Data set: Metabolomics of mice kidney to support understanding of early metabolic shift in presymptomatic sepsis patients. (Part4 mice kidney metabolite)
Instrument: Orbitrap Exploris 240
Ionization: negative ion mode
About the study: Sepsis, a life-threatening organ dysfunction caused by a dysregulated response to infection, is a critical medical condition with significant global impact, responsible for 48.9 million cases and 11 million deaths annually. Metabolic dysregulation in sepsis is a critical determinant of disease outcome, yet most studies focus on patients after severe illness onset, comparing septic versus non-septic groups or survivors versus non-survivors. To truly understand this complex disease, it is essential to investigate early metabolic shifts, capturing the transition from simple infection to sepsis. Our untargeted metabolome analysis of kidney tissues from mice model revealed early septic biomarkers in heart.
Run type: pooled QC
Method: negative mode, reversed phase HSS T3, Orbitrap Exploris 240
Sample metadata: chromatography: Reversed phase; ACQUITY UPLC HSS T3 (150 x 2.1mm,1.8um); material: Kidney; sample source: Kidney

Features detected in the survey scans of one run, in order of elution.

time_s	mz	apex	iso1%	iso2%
379	487.163	1.6e5	-	-
379	365.130	1.5e5	-	-
379	357.025	1.3e5	-	-
379	370.084	1.3e5	-	-
379	321.049	1.2e5	-	-
379	450.095	9.6e4	-	-
379	346.198	9.6e4	-	-
379	475.011	9.3e4	-	-
379	185.166	9.0e4	-	-
379	515.236	9.0e4	-	-
379	314.134	8.3e4	-	-
379	403.220	8.2e4	-	-
379	74.025	6.6e4	-	-
379	378.035	6.3e4	-	-
379	546.212	6.0e4	-	-
380	329.081	4.1e5	13	42
380	343.148	3.5e5	-	-
380	354.021	3.4e5	-	-
380	220.065	2.8e5	-	-
380	328.073	2.2e5	-	-
380	512.230	1.9e5	-	-
380	316.151	1.7e5	-	-
380	230.153	1.6e5	-	-
380	372.083	1.4e5	-	-
380	397.068	1.3e5	-	-
380	345.124	1.1e5	-	-
380	357.251	9.6e4	-	-
380	265.132	9.2e4	-	-
380	442.065	8.9e4	-	-
380	362.054	8.3e4	-	-
380	387.055	8.2e4	-	-
380	498.341	8.2e4	-	-
380	333.077	7.9e4	-	-
380	318.044	6.7e4	-	-
380	480.207	5.8e4	-	-
381	293.151	4.3e5	-	-
381	458.299	2.3e5	-	-
381	687.393	1.5e5	66	-
381	492.196	1.2e5	-	-
381	560.367	1.1e5	-	-
381	267.081	8.8e4	-	-
381	501.218	8.6e4	-	-
381	387.225	6.7e4	-	-
381	676.325	3.5e5	84	-
381	290.115	2.2e5	-	-
381	687.311	1.3e5	82	-
381	588.250	7.7e4	-	-
381	741.406	7.0e4	-	-
381	769.412	6.8e4	74	-
381	474.257	6.1e4	-	-
382	165.019	3.0e5	9	-
382	819.429	1.7e5	94	-
382	779.378	1.4e5	79	-
382	121.029	1.4e5	-	-
382	596.378	1.1e5	-	-
382	572.219	1.1e5	-	-
382	659.374	1.1e5	-	-
382	642.384	1.1e5	-	-
382	228.088	1.0e5	-	-
382	571.799	1.0e5	-	-
382	724.880	9.4e4	83	-
382	380.183	7.4e4	-	-
382	431.194	6.9e4	-	-
382	910.464	6.1e4	-	-
382	505.192	5.9e4	-	-
382	200.093	5.8e4	-	-
383	317.125	1.9e5	-	-
383	625.819	1.6e5	87	-
383	632.355	1.6e5	-	-
383	845.439	1.4e5	81	-
383	260.150	1.3e5	-	-
383	689.338	1.2e5	-	-
383	471.188	1.2e5	-	-
383	710.368	1.2e5	-	-
383	472.278	1.1e5	-	-
383	407.207	1.1e5	-	-
383	387.188	9.6e4	-	-
383	398.034	8.4e4	-	-
383	691.392	8.1e4	-	-
383	969.464	7.8e4	52	-
383	259.130	7.6e4	-	-
383	501.182	6.1e4	-	-
383	327.135	2.9e5	-	-
383	595.271	2.5e5	36	-
383	402.178	2.3e5	22	-
383	517.255	2.2e5	-	-
383	331.141	1.5e5	-	-
383	481.278	1.5e5	-	-
383	408.062	1.5e5	-	-
383	485.223	1.4e5	-	-
383	487.202	1.1e5	27	-
383	544.274	1.1e5	-	-
383	260.104	1.1e5	-	-
383	527.285	1.0e5	-	-
383	447.224	9.3e4	-	-
383	519.251	8.5e4	-	-
383	679.822	8.0e4	-	-
383	415.220	7.7e4	-	-
383	499.202	7.4e4	-	-
383	409.186	7.3e4	-	-
383	449.205	7.2e4	-	-
383	371.230	6.7e4	-	-
383	138.056	6.3e4	-	-
383	434.226	6.2e4	-	-
384	444.196	4.2e5	21	-
384	478.181	2.4e5	23	-
384	401.204	1.7e5	-	-
384	431.215	1.1e5	-	-
384	393.199	9.6e4	-	-
385	619.274	4.1e5	37	-
385	685.320	2.1e5	76	-
385	627.803	1.5e5	87	-
385	376.209	1.5e5	-	-
385	344.219	1.5e5	18	-
385	913.435	1.3e5	101	-
385	330.203	1.2e5	-	-
385	368.177	1.1e5	-	-
385	293.114	7.1e4	-	-
385	278.107	6.7e4	-	-
385	773.346	6.2e4	-	-
385	515.284	5.9e4	-	-
385	524.249	3.1e5	19	-
385	602.266	3.0e5	-	-
385	304.130	2.4e5	-	-
385	274.120	2.0e5	-	-
385	391.116	1.7e5	-	-
385	414.186	1.6e5	-	-
385	488.273	1.5e5	-	-
385	551.269	1.2e5	-	-
385	358.198	1.2e5	-	-
385	547.255	1.1e5	-	-
385	486.222	6.3e4	-	-
386	300.193	3.2e5	12	-
386	699.405	1.5e5	38	-
386	336.170	1.4e5	-	-
386	334.177	1.2e5	-	-
386	625.297	8.5e4	-	-
386	556.260	6.9e4	-	-
387	508.292	2.1e5	-	-
387	586.307	1.5e5	-	-
387	407.144	1.4e5	-	-
387	134.061	1.3e5	-	-
387	527.320	1.3e5	-	-
387	689.410	1.2e5	-	-
387	214.108	7.8e4	-	-
387	955.962	7.6e4	122	-
387	246.038	7.5e4	-	-
387	945.498	7.3e4	-	-
387	486.293	6.1e4	-	-
387	405.214	6.1e4	-	-
387	765.932	4.2e5	91	-
387	158.082	2.1e5	-	-
387	346.198	1.8e5	18	-
387	460.191	1.8e5	-	-
387	213.964	1.4e5	-	-
387	382.175	1.3e5	-	-
387	438.073	1.2e5	-	-
387	360.178	1.0e5	-	-
387	788.937	1.0e5	-	-
387	500.237	1.0e5	-	-
387	393.075	7.7e4	-	-
387	383.046	7.6e4	-	-
387	361.138	6.9e4	-	-
388	367.013	3.9e5	12	31
388	331.036	2.8e5	-	-
388	278.125	1.9e5	-	-
388	332.125	1.8e5	-	-
388	270.093	1.7e5	-	-
388	543.279	1.2e5	-	-
388	330.204	1.2e5	-	-
388	356.984	1.2e5	-	-
388	321.007	1.2e5	-	-
388	358.981	9.0e4	-	-
388	692.328	7.2e4	-	-
388	392.183	7.0e4	-	-
388	346.112	6.6e4	-	-
388	258.135	6.0e4	-	-
389	314.209	2.4e5	-	-
389	390.134	2.1e5	-	-
389	534.294	1.9e5	-	-
389	848.416	1.4e5	91	-
389	504.127	7.6e4	-	-
389	167.035	6.5e4	-	-
389	428.201	5.7e4	-	-
389	586.271	2.6e5	-	-
389	378.065	2.4e5	-	-
389	890.977	2.1e5	80	-
389	508.255	1.9e5	-	-
389	357.214	1.7e5	-	-
389	898.500	1.3e5	-	-
389	322.141	1.3e5	-	-
389	436.134	1.2e5	-	-
389	343.096	1.1e5	-	-
389	518.283	9.9e4	-	-
389	476.169	9.0e4	-	-
389	358.118	8.9e4	-	-
389	535.274	8.5e4	-	-
389	311.159	8.0e4	-	-
389	333.067	7.5e4	-	-
389	230.103	6.8e4	-	-
389	398.152	6.3e4	-	-
389	472.278	6.3e4	-	-
390	375.171	1.3e5	-	-
390	446.158	1.2e5	-	-
390	428.252	6.9e4	-	-
390	406.050	4.1e5	-	-
390	516.316	3.0e5	-	-
390	375.120	2.2e5	-	-
390	396.022	2.1e5	-	-
390	644.305	1.6e5	42	-
390	506.286	1.3e5	-	-
390	470.311	1.1e5	-	-
390	415.202	9.6e4	-	-
390	271.166	8.8e4	-	-
390	681.840	6.5e4	-	-
390	584.303	6.1e4	-	-
390	533.306	5.7e4	-	-
391	307.130	1.4e5	-	-
391	448.241	1.2e5	-	-
391	216.124	1.0e5	-	-
391	318.110	9.5e4	-	-
391	682.340	9.1e4	-	-
392	499.239	3.7e5	-	-
392	377.133	3.6e5	-	-
392	363.065	2.4e5	-	-
392	649.394	2.1e5	-	-
392	364.188	2.1e5	-	-
392	421.223	1.9e5	23	24
392	331.128	1.9e5	-	-
392	743.911	1.6e5	69	-
392	388.005	1.4e5	-	-
392	151.040	1.4e5	-	-
392	390.170	1.3e5	-	-
392	353.036	1.2e5	-	-
392	465.200	1.2e5	-	-
392	365.065	1.0e5	-	-
392	404.068	9.9e4	-	-
392	389.012	9.7e4	-	-
392	399.115	9.2e4	-	-
392	608.367	9.2e4	-	-
392	362.057	8.9e4	-	-
392	529.294	8.5e4	-	-
392	392.219	8.0e4	-	-
392	390.002	7.9e4	-	-
392	391.010	7.6e4	-	-
392	399.273	7.5e4	-	-
392	406.067	7.0e4	-	-
392	294.102	5.7e4	-	-
392	295.112	4.5e5	14	-
392	188.093	3.9e5	-	-
392	358.198	3.0e5	-	-
392	816.426	2.3e5	40	-
392	489.236	2.0e5	-	-
392	598.235	1.5e5	-	-
392	520.219	1.1e5	-	-
392	645.337	1.1e5	-	-
392	478.181	1.0e5	-	-
392	443.251	9.8e4	-	-
392	547.237	8.1e4	-	-
392	865.911	7.5e4	81	-
392	484.241	7.3e4	-	-
392	482.262	6.3e4	-	-
392	542.245	5.9e4	-	-
393	634.811	3.7e5	87	-
393	599.273	2.8e5	63	-
393	577.247	1.4e5	-	-
393	433.133	1.1e5	-	-
393	379.161	7.4e4	-	-
393	189.077	5.8e4	-	-
394	385.246	4.2e5	19	-
394	457.192	1.3e5	-	-
394	868.423	1.2e5	-	-
394	415.154	1.1e5	-	-
394	373.188	9.4e4	-	-
394	403.200	8.9e4	-	-
394	780.916	6.1e4	139	-
394	784.818	1.6e5	106	-
394	416.144	1.0e5	-	-
394	558.240	7.2e4	-	-
394	953.521	5.8e4	-	-
395	654.335	4.0e5	70	-
395	599.198	3.6e5	30	-
395	574.383	2.5e5	-	-
395	531.210	2.0e5	-	-
395	521.181	2.0e5	-	-
395	548.200	1.6e5	-	-
395	544.187	1.4e5	-	-
395	485.204	1.3e5	-	-
395	430.181	1.3e5	-	-
395	546.330	1.3e5	-	-
395	422.193	9.9e4	-	-
395	403.162	6.9e4	-	-
395	692.397	6.3e4	-	-
396	357.164	4.1e5	-	-
396	576.239	3.9e5	-	-
396	375.171	3.3e5	-	-
396	343.096	2.8e5	-	-
396	368.036	2.0e5	-	-
396	571.315	1.8e5	-	-
396	372.099	1.5e5	-	-
396	370.033	1.5e5	-	-
396	345.097	1.4e5	-	-
396	384.099	1.3e5	-	-
396	279.148	1.3e5	-	-
396	342.088	1.3e5	-	-
396	471.207	1.1e5	-	-
396	369.044	9.6e4	-	-
396	417.218	7.6e4	-	-
396	371.041	6.0e4	-	-
396	286.177	4.3e5	16	-
396	544.372	4.2e5	-	-
396	390.225	4.0e5	17	22
396	311.159	2.9e5	-	-
396	344.219	2.2e5	-	-
396	578.356	2.0e5	-	-
396	414.186	2.0e5	-	-
396	415.220	1.7e5	-	-
396	333.068	1.7e5	-	-
396	413.204	1.5e5	-	-
396	445.230	1.3e5	-	-
396	334.177	1.2e5	-	-
396	379.146	1.2e5	-	-
396	386.099	1.2e5	-	-
396	743.358	1.1e5	-	-
396	713.422	9.7e4	-	-
396	411.083	9.1e4	-	-
396	534.293	8.4e4	-	-
396	645.811	8.1e4	64	-
396	645.420	7.9e4	-	-
396	406.198	7.8e4	-	-
396	393.190	7.3e4	-	-
397	475.177	4.3e5	25	-
397	416.194	4.2e5	17	-
397	714.880	3.8e5	100	-
397	444.226	2.6e5	-	-
397	725.316	1.9e5	81	-
397	366.146	1.2e5	-	-
397	380.182	9.9e4	-	-
397	631.404	8.6e4	-	-
397	485.258	8.1e4	-	-
397	370.153	8.1e4	-	-
397	400.170	7.3e4	-	-
397	846.752	6.8e4	179	-
397	448.170	6.3e4	-	-
397	272.161	6.2e4	-	-
397	486.257	5.8e4	-	-
398	333.113	4.3e5	-	-
398	792.906	3.6e5	97	-
398	203.092	3.1e5	-	-
398	189.113	2.0e5	-	-
398	436.246	1.9e5	27	-
398	417.235	1.7e5	-	-
398	501.218	1.5e5	-	-
398	380.230	1.4e5	-	-
398	387.225	1.4e5	-	-
398	517.195	1.3e5	-	-
398	423.202	9.3e4	-	-
398	350.172	8.6e4	-	-
398	431.251	8.2e4	-	-
398	601.321	7.6e4	-	-
398	439.179	7.2e4	-	-
398	555.316	6.3e4	-	-
398	157.087	6.2e4	-	-
398	783.424	4.1e5	-	-
398	732.427	4.1e5	35	-
398	485.223	3.9e5	22	-
398	669.431	3.5e5	34	-
398	715.436	3.4e5	38	-
398	74.025	2.9e5	-	-
398	407.206	2.5e5	-	-
398	949.397	2.0e5	86	-
398	728.414	1.7e5	-	-
398	429.236	1.6e5	-	-
398	434.226	1.3e5	-	-
398	291.991	1.3e5	-	-
398	728.349	1.2e5	-	-
398	260.054	1.2e5	-	-
398	336.989	1.1e5	-	-
398	515.234	1.1e5	-	-
398	501.283	8.9e4	-	-
398	409.203	8.8e4	-	-
398	916.452	7.1e4	-	-
398	274.130	6.4e4	-	-
399	474.171	2.4e5	-	-
399	489.124	1.9e5	-	-
399	375.131	1.9e5	-	-
399	357.214	1.9e5	-	-
399	421.137	1.7e5	-	-
399	411.108	1.6e5	-	-
399	222.081	1.4e5	-	-
399	360.178	1.4e5	-	-
399	858.384	1.3e5	-	-
399	421.209	1.1e5	-	-
399	344.165	1.0e5	-	-
399	802.431	1.0e5	-	-
399	229.119	9.6e4	-	-
399	438.127	9.1e4	-	-
399	512.229	8.5e4	-	-
399	446.158	7.0e4	-	-
399	522.256	6.8e4	-	-
